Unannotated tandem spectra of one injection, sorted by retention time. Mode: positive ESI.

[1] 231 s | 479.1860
81.0349 25
100.1140 34
108.0815 25
124.0844 32
207.0759 32
241.1175 25
273.0989 31
275.1176 27
277.1123 38
287.1453 36
305.1579 100
340.8182 68
351.2353 40
357.6999 27
359.1668 25
375.1560 94
375.1753 41
435.1330 27
461.2727 36
462.2135 32
462.2528 31
475.1718 41

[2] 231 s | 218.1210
145.0834 11
146.0980 4
158.0959 7
172.1100 4
174.0921 100
175.0937 8
185.1251 6
188.1085 33
189.1209 7

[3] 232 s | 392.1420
97.0312 30
108.0553 43
114.0644 17
121.0327 22
126.0568 40
144.0691 46
145.0672 31
149.0227 100
208.1293 18
208.1363 39
228.1218 23
232.1073 22
244.1551 47
251.0535 19
264.1661 18
274.0755 19
293.1290 16
311.0972 17
374.1651 23
374.1870 26
375.1641 25
376.1815 20

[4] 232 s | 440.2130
88.0413 40
100.1135 38
112.1104 71
116.1089 52
143.0410 59
149.0209 61
149.0289 64
192.0605 45
215.1535 43
222.1152 38
250.0980 41
255.1295 58
257.1510 57
265.1013 49
274.1633 44
286.1073 48
326.1099 54
337.2950 52
353.1367 46
405.1188 48
422.1828 100
423.1703 69

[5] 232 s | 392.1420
85.0324 31
97.0285 43
112.1121 24
126.0533 81
126.0595 90
144.0654 61
149.0227 100
149.0292 29
156.1447 21
174.0633 22
179.0717 26
208.1263 23
208.1366 43
221.0556 22
226.1460 82
244.1568 97
256.1019 23
365.1545 33
374.1559 49
374.1799 24
375.1051 25
375.1409 23

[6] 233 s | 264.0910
81.0676 10
91.0600 7
98.0978 13
117.0773 7
120.0494 10
123.0527 13
128.9899 9
130.0255 16
132.0442 7
143.0491 7
148.0408 11
148.0782 11
149.0248 100
159.9701 9
160.0416 12
204.1543 7
205.0520 7
218.1178 8
221.0753 11
237.0965 9
247.0654 9
247.1005 8

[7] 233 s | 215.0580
87.0427 14
105.0376 14
114.0895 16
115.0524 44
118.0796 32
123.0851 13
128.0636 11
129.0548 17
133.0754 14
133.0858 40
134.0619 19
134.0715 19
142.0677 23
146.0517 11
158.1041 14
170.0618 91
173.0606 100
187.0980 12
188.0774 11
188.1087 86
198.0623 25
201.0543 99

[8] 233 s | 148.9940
65.0386 8
67.0522 10
77.0403 28
91.0563 23
93.0570 17
94.0691 14
100.0293 8
100.0342 15
105.0341 11
106.0517 16
106.0639 92
106.0747 15
107.0723 97
108.0798 100
108.0857 43
119.0866 10
121.0781 16
121.0899 9
122.0636 7
134.0490 16
134.0593 32
135.0660 11

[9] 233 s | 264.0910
81.0694 16
83.0863 17
105.0758 12
106.0636 13
120.0515 12
121.0712 11
122.0906 12
130.0306 19
134.0962 12
136.0835 12
147.0546 19
148.0771 12
149.0228 100
149.0319 30
150.0250 16
160.0429 42
165.0717 13
167.9909 12
190.0749 14
218.1012 11
237.1030 21
247.0903 11

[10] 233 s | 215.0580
71.0149 17
107.0897 15
114.0936 11
115.0560 28
128.0567 14
128.0666 19
134.0629 15
135.1187 13
142.0690 33
143.0811 11
152.0586 20
158.0985 19
159.0812 12
159.1057 29
170.0612 100
171.1002 21
173.0598 16
173.0856 20
188.0706 27
188.1067 89
201.0486 29
201.0606 82

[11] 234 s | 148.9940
65.0379 8
77.0388 20
82.0517 10
91.0490 14
92.0512 17
93.0560 11
93.0619 19
94.0676 16
104.0486 9
106.0493 16
106.0662 97
107.0587 13
107.0739 100
108.0432 11
108.0814 84
121.0164 9
121.0838 13
122.0624 14
129.0695 8
132.0832 17
134.0478 29
134.0561 24

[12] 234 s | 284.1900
81.0689 15
91.0564 19
97.0953 15
107.0868 33
112.1105 15
112.1160 21
125.0966 100
130.0625 29
130.0692 14
142.1255 14
143.1077 15
165.1103 18
186.0555 49
201.0202 41
202.0841 13
202.0948 13
203.0848 54
203.1188 16
211.0884 14
225.1153 25
227.1195 13
242.1665 15

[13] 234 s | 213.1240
72.0804 24
77.0422 31
86.0656 26
105.0347 24
115.0362 29
115.0554 45
128.0585 67
130.0667 26
131.0650 69
131.9661 61
140.0542 23
140.1555 29
141.0715 51
154.0747 24
167.0720 100
168.0773 78
168.0862 73
169.0885 58
170.0927 59
170.1047 60
186.0936 75
196.0762 37

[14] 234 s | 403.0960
171.0642 4
229.0681 100
269.1016 6
287.1143 6

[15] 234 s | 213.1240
86.0963 33
92.0498 29
105.0344 29
127.0541 43
128.0594 59
129.0708 38
130.0635 39
131.0683 60
132.0755 53
133.0572 26
142.0768 26
143.0884 30
157.0852 26
167.0716 56
168.0772 50
170.0848 31
170.0973 93
171.0467 35
171.1147 35
184.0795 46
186.0925 100
198.0803 28

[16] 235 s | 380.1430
86.0624 33
112.1091 26
112.1169 24
114.0572 52
132.0668 100
149.0230 92
155.0852 22
157.0466 34
164.0768 23
175.0648 24
196.1310 47
211.0810 24
214.1400 35
214.1496 72
229.0937 46
282.0970 25
298.1742 36
340.9607 23
362.1578 51
362.1733 68
363.1526 27
363.1666 27

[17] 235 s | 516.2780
87.0465 26
89.0591 49
99.0468 40
111.0445 45
113.0615 20
131.0696 18
133.0867 100
134.0916 22
155.0735 73
217.1056 43
243.1293 22
261.1286 27
261.1458 26
266.0898 18
323.1696 15
337.1099 16
411.2166 15
419.1331 15
454.2521 15
499.2733 20
500.2824 23
516.2790 19

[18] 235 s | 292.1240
97.0813 32
114.0947 46
115.0647 37
126.1279 37
127.1351 34
134.0981 100
135.0721 38
145.0410 37
149.0212 80
152.0735 58
177.1067 57
191.1283 93
191.1374 56
192.1442 33
211.0869 55
213.1995 40
231.0866 50
234.1416 34
246.1431 33
246.1813 55
246.1897 73
274.1778 54

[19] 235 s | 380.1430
96.0420 13
112.1148 22
114.0536 20
132.0635 39
149.0238 100
162.1340 14
178.1233 15
185.0999 20
196.1305 24
196.1381 17
204.1480 13
211.0702 15
211.0789 27
214.1423 29
227.0888 15
229.0842 38
229.0961 22
280.0983 15
281.1099 14
362.1615 100
362.1747 35
363.1614 29

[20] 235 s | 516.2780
87.0431 19
89.0609 31
99.0451 18
111.0463 31
131.0712 27
133.0864 100
133.0960 24
134.0914 20
137.0644 18
151.1060 15
155.0723 86
155.0835 36
177.1181 23
199.0994 25
208.0681 16
217.1047 16
261.1333 28
369.1297 16
455.2528 18
456.2640 16
499.2174 18
499.2749 62

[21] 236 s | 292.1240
96.0583 25
100.1135 46
121.0890 36
129.0623 45
134.1033 54
144.0497 25
147.0846 28
147.1006 29
149.0229 46
149.0296 51
150.1409 32
165.0771 43
174.0857 32
191.1290 100
192.1065 49
192.1151 49
192.1390 26
193.0583 81
210.1487 66
211.0744 25
233.1216 36
246.1840 37

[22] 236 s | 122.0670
67.0399 4
77.0383 57
78.0361 5
79.0552 100
80.0577 15
81.0687 12
91.0597 8
92.0521 16
94.0686 13
105.0522 4
105.0682 6
106.0649 61
106.0709 40
107.0499 13
107.0585 8
107.0715 60
107.0800 31
108.0568 12
108.0629 9
120.0818 36
120.0952 5

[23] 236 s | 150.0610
67.9379 9
80.0523 7
91.0574 6
92.0469 16
92.0523 5
95.0226 5
97.0073 5
103.0554 9
105.0324 6
105.0500 8
105.0726 26
106.0650 100
107.0687 29
108.0656 8
108.0799 50
108.0864 25
109.0920 12
115.0515 12
117.0689 27
118.0611 7
120.0767 6
136.0577 7

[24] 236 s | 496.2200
129.1405 9
149.0614 6
190.1274 7
230.0712 7
293.0832 7
309.0875 7
325.1096 31
326.1109 10
350.1001 10
351.0870 12
351.1086 12
382.1655 7
407.1649 9
408.1458 100
409.1492 12
422.1757 7
425.1695 9
478.1876 10
478.2339 14
479.2237 36
479.2632 6
480.2384 7

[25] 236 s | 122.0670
67.0516 8
77.0379 71
77.0438 14
78.0405 21
79.0530 100
79.0619 29
80.0481 17
80.0581 18
81.0662 12
91.0483 9
93.0558 13
94.0633 9
106.0633 46
106.0712 65
107.0454 20
107.0541 22
107.0679 53
107.0747 74
108.0581 27
108.0708 8
108.0840 9
120.0810 92

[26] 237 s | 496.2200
149.0212 5
149.0620 11
325.0958 5
325.1125 22
350.1091 8
351.0789 5
351.0934 11
382.1627 4
382.1779 4
408.1446 100
409.1431 17
409.1575 8
425.1706 12
478.1768 11
478.2307 17
479.2195 32
479.2420 5
480.2243 5
491.2949 4

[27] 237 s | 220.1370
107.0737 8
108.0801 7
146.0963 11
147.1044 38
162.1281 100
163.1333 6

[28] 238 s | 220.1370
107.0747 8
146.0968 17
147.1040 39
162.1277 100
163.1323 10

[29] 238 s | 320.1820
83.0853 11
94.0699 9
101.0624 16
109.0914 11
110.0916 18
110.0971 49
111.1063 12
112.1161 12
173.0415 9
175.0567 8
192.1409 9
192.1762 25
220.0889 9
220.0993 35
238.1050 16
238.1185 32
238.1463 100
239.0965 12
239.1095 20
281.1390 11
303.2091 11
320.1804 9

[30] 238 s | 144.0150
62.9850 4
77.0413 8
89.0385 87
89.0438 31
91.0544 7
91.0608 4
103.0547 9
115.0501 5
115.0561 14
115.0615 5
116.0500 100
117.0533 6
127.0037 7
127.0514 7
127.0605 6
130.0731 6

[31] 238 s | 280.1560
83.0843 19
91.0537 27
109.0656 26
112.1114 100
112.1189 50
121.0922 21
123.0784 29
123.0878 17
135.0816 21
149.0209 19
151.0751 39
152.0261 20
165.0184 98
198.1103 18
201.0464 61
201.0597 17
202.0505 92
207.1619 19
216.1133 17
220.1700 20
262.1341 23
265.0853 18

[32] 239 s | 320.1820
83.0911 12
94.0648 13
110.0973 66
135.0873 10
148.0731 11
149.0253 9
161.1108 11
192.1371 10
192.1738 9
192.1813 15
202.0844 9
203.0956 10
220.0986 41
221.1009 9
221.1410 9
238.1102 18
238.1448 100
239.1039 50
239.1399 15
239.1534 17
277.2236 12
320.1846 10

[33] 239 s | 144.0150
77.0369 9
89.0386 80
89.0454 16
90.0475 10
91.0544 8
103.0549 5
104.0475 4
105.0716 4
115.0520 34
116.0498 100
117.0569 21
127.0513 15
127.0567 13
128.0522 12
129.0740 6

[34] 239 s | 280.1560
108.0507 12
109.0674 55
111.0453 29
112.1120 56
112.1191 16
123.0801 27
123.0901 24
149.0241 24
150.0545 13
151.0762 48
162.0593 14
165.0202 100
169.0876 56
176.0682 18
180.1404 12
181.1418 12
188.0699 20
201.0459 22
202.0510 80
206.0930 13
216.1830 20
234.1829 12

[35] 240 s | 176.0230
91.0555 13
103.0527 5
105.0446 6
106.0547 22
106.0753 5
115.0533 18
116.0471 4
117.0582 100
118.0624 5
130.0670 37
131.0549 4
131.0719 30
132.0827 54
133.0752 5
134.0465 79
134.0527 27
143.0712 17
143.0815 8
160.0225 11
161.0331 6
161.0469 6
162.0422 20

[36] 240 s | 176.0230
91.0526 4
106.0519 16
115.0533 12
117.0579 38
130.0656 25
131.0743 14
132.0808 34
133.0602 4
134.0485 100
134.0982 7
143.0766 7
146.0974 7
159.0370 5
160.0221 5
161.0450 6
162.0432 36

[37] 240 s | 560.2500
112.1150 10
161.1017 13
162.1031 9
207.0717 10
233.1200 17
248.1178 10
255.1161 9
263.1367 8
273.1066 13
287.1127 8
321.1355 8
368.2420 9
392.1666 10
410.1910 9
412.1764 10
447.1678 10
488.3105 8
497.2170 8
501.1995 100
502.2013 33
515.2278 9
542.1625 13

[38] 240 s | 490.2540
89.0611 54
100.1157 34
103.0403 100
103.0475 34
133.0856 52
133.0923 54
149.0322 29
175.9757 33
177.1092 58
207.0653 48
214.1420 34
234.9922 27
264.1205 29
278.1542 33
287.2239 32
341.1842 34
363.1803 59
402.2253 34
426.2240 30
444.1767 31
473.2554 30
486.6923 32

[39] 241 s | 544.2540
244.1557 59
244.1669 30
245.1543 5
262.1642 6
313.1020 5
406.2050 13
526.2666 100
527.2609 16
527.2866 15

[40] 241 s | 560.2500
101.0645 18
128.0673 16
161.0947 14
189.0958 36
208.0957 15
233.1233 13
265.0981 19
282.1060 13
285.0778 16
286.1696 20
297.1153 13
360.1258 14
381.1280 15
483.1866 15
501.1848 63
501.2037 100
502.2123 56
507.2438 26
525.2813 17
533.2935 13
543.1082 23
550.7310 14

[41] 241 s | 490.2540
87.0456 17
88.0498 16
89.0606 35
103.0400 100
103.0476 36
133.0841 38
147.0661 15
149.0233 16
174.1501 15
202.0617 23
208.1594 20
226.1449 13
244.0495 13
263.1427 13
265.1233 14
297.0864 13
390.1650 14
391.1712 11
417.0490 15
429.1275 17
429.1924 23
490.2486 33

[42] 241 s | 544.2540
121.0663 6
176.1271 4
207.0610 4
217.0361 4
244.1550 98
251.1174 5
262.1672 7
402.3546 4
406.2059 16
407.2131 4
456.2225 4
498.2284 6
498.2449 7
526.2651 100
526.2841 21
527.2484 8
527.2626 19
527.2827 7
544.2601 5

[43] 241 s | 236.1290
91.0539 4
94.0677 5
104.0486 4
109.0677 9
113.0343 12
117.0661 4
124.0762 100
132.0464 5
136.0376 6
136.0737 7
149.0251 4
155.0815 5
163.1260 4
164.1092 9
166.0811 4
174.0931 15
175.1095 7
178.1277 9
182.0983 8
190.0874 9
204.1469 4
218.1554 4

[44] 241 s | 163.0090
77.0385 100
77.0437 44
79.0554 4
79.0594 7
91.0517 15
92.0247 68
92.0312 17
92.0499 5
103.0547 5
105.0327 14
105.0415 14
106.0597 7
107.0461 4
107.0839 9
108.0879 8
115.0560 11
117.0545 10
133.0298 16
135.0403 6
138.0348 5

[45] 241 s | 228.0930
79.0620 8
83.0822 8
84.0427 11
93.9897 12
100.0373 18
100.0499 9
101.0699 7
102.0231 7
103.0572 9
117.0706 9
127.0739 8
128.0348 100
141.0770 10
145.0736 9
146.0476 8
146.0615 10
147.0547 7
147.0735 11
183.1110 10
201.0631 11
210.1187 9
213.0970 15

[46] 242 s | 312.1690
83.0865 11
114.0977 18
115.0874 13
119.0880 11
125.1082 17
139.0616 11
160.0947 11
170.1259 13
188.1470 11
195.0331 10
208.2010 17
212.1079 10
225.0485 12
230.0534 11
230.0835 77
230.0963 18
241.0315 25
256.0536 100
256.0678 22
257.0571 11
268.0761 21
272.1026 22

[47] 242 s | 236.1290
91.0539 9
92.9714 9
96.0841 9
105.0678 10
113.0991 18
115.0527 13
116.9988 9
118.0690 10
121.0890 12
124.0769 100
136.0426 15
145.0588 9
150.0919 12
155.0717 10
175.1006 10
177.0219 18
178.1220 16
182.0997 36
190.0881 16
203.1306 12
218.1030 19
218.1535 14

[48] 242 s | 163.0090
77.0379 100
77.0433 37
80.0486 8
82.0219 11
91.0575 7
92.0221 26
92.0276 58
93.0284 17
95.0494 9
105.0344 12
105.0679 10
107.0528 15
115.0566 20
117.0527 8
117.0684 9
118.0655 7
120.0198 11
131.0863 8
133.0325 26
135.0448 14
137.0229 7
137.0595 7

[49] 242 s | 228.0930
83.0840 10
83.0923 9
84.0434 11
100.0415 6
100.9341 6
100.9633 6
110.0315 7
117.0736 10
122.0995 11
128.0342 100
128.0623 9
129.0359 6
129.0704 7
146.0453 6
146.0592 6
155.0557 12
155.0950 7
167.0575 6
169.0672 8
201.0253 7
213.0856 7
213.0953 11

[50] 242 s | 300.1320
112.1150 8
121.0737 8
140.1070 24
146.0590 31
147.0820 10
149.0222 10
158.1185 55
185.0607 9
189.9642 17
191.0842 10
200.0993 11
201.1503 8
203.0452 8
209.0720 9
218.0889 100
218.1012 65
239.0658 9
240.2013 11
255.1191 8
282.1265 9
283.0993 9
283.1136 11

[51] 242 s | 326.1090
100.1140 6
112.1134 7
114.0921 5
145.0766 5
150.0206 8
177.1074 5
193.0219 8
198.0646 10
198.1540 5
226.0425 18
226.0523 35
228.1057 5
244.0610 100
244.0899 5
244.1019 4
245.0621 11
245.0888 6

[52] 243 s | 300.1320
82.0668 15
92.0507 13
101.0611 19
119.0883 15
128.1026 18
137.0938 15
137.1068 18
140.1056 19
141.1179 13
145.0765 16
146.0652 19
153.0714 14
158.1129 24
158.1197 56
163.0790 14
218.0914 100
218.1037 36
219.0751 23
219.0856 14
219.1038 21
219.1167 28
240.1918 23

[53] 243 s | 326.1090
114.0908 12
119.0890 9
136.0873 13
140.1128 9
141.0344 16
150.0152 9
198.0575 16
210.1516 20
213.1412 12
226.0480 37
226.0603 26
227.0896 11
228.1089 13
243.3077 10
244.0625 100
245.0650 9
245.0803 27
245.0958 10
269.1379 10
280.1646 11
309.1357 9
309.1640 9

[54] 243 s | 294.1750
81.0719 9
82.0674 7
100.1236 7
108.0829 23
109.0825 9
110.0958 13
124.1118 40
148.1149 23
152.1050 13
152.1122 10
154.0859 32
154.0976 9
166.1227 100
167.1321 9
212.1260 21
213.1200 9
217.1869 9
220.1650 7
234.1848 10
235.1899 9
251.2082 9
276.1990 6

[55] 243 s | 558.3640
83.0860 7
89.0567 5
100.1127 100
101.1110 8
128.0474 4
133.0862 16
177.1151 15
205.0079 4
342.9505 6
374.2088 5
411.1853 4
459.2724 5
459.2927 7
468.2172 8
474.7952 5
501.1686 5
540.1850 5

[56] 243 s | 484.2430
100.1199 10
114.0920 23
127.0452 10
159.0581 8
176.0173 25
176.0288 23
181.1117 12
196.1702 19
210.1451 13
210.1533 33
225.1630 10
228.1590 25
323.2323 47
326.1800 9
336.2277 14
337.2151 16
340.2550 39
341.2433 100
354.2405 10
358.2683 11
450.2970 19
467.3225 23

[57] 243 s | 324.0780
118.0658 53
130.0663 100
131.0667 14
132.0452 77
146.0598 56
146.0730 11
158.0603 28
162.0371 13
170.0628 18
172.0743 38
190.0973 13
196.0812 27
198.0482 15
198.0560 21
208.0872 13
212.0720 20
214.0878 25
216.0660 11
224.0713 41
229.0984 14
242.0822 11
270.0753 12

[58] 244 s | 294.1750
84.9625 8
95.0542 8
108.0816 16
110.0989 20
124.1141 41
148.1134 22
152.1097 15
154.0836 8
154.0913 13
166.1229 100
166.1331 14
194.1172 10
194.1577 11
212.0735 10
212.1287 18
213.1614 11
220.1712 21
234.1837 27
234.1960 8
235.1870 11
235.1992 10
251.0822 8

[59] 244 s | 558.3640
100.1128 100
101.1099 7
116.1043 7
133.0851 12
177.1127 7
255.1326 10
374.0526 8
396.1820 16
397.1349 9
412.1776 10
430.2139 11
471.0185 7
477.1072 8
501.1581 14
501.1817 8
501.2072 7
515.0890 14
540.2737 18
540.3167 8
541.2137 15
541.2631 8
558.3695 16

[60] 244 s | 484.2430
114.0898 67
157.0580 17
176.0104 16
176.0217 49
209.1625 17
210.1474 100
210.1546 56
227.1745 26
242.1389 16
244.2014 25
323.2332 41
336.2283 19
337.2184 66
340.2631 26
341.2418 98
355.2299 25
358.2692 22
386.2088 16
408.2647 18
467.3196 16
467.3384 26
468.3040 22

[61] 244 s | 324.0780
106.0648 13
118.0707 14
130.0660 100
132.0445 68
146.0599 62
149.0243 17
154.0655 13
158.0603 19
162.0399 9
170.0602 16
172.0781 15
184.0731 9
184.0825 11
196.0710 14
198.0563 36
198.0942 11
212.0733 15
213.0741 9
224.0685 27
240.0653 10
242.0834 14
243.0734 9

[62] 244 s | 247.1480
160.1114 10
162.1276 4
165.1023 100
166.0870 7
166.1063 7
174.1299 12

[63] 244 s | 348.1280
100.1119 10
112.1119 9
116.0694 10
148.0798 14
158.0933 30
174.0543 100
174.0667 17
175.0652 11
175.0739 13
175.1177 28
188.1052 12
201.0968 16
220.1332 13
235.1373 19
248.1277 14
248.1419 12
248.1580 10
266.1382 52
289.0742 16
289.1563 12
331.1578 11
331.1817 17

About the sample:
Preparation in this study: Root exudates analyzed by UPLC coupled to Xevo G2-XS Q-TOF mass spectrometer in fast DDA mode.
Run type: pooled QC
Data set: CoverCrop RootExudates LCMS/MS DDA
Keywords: cover crops
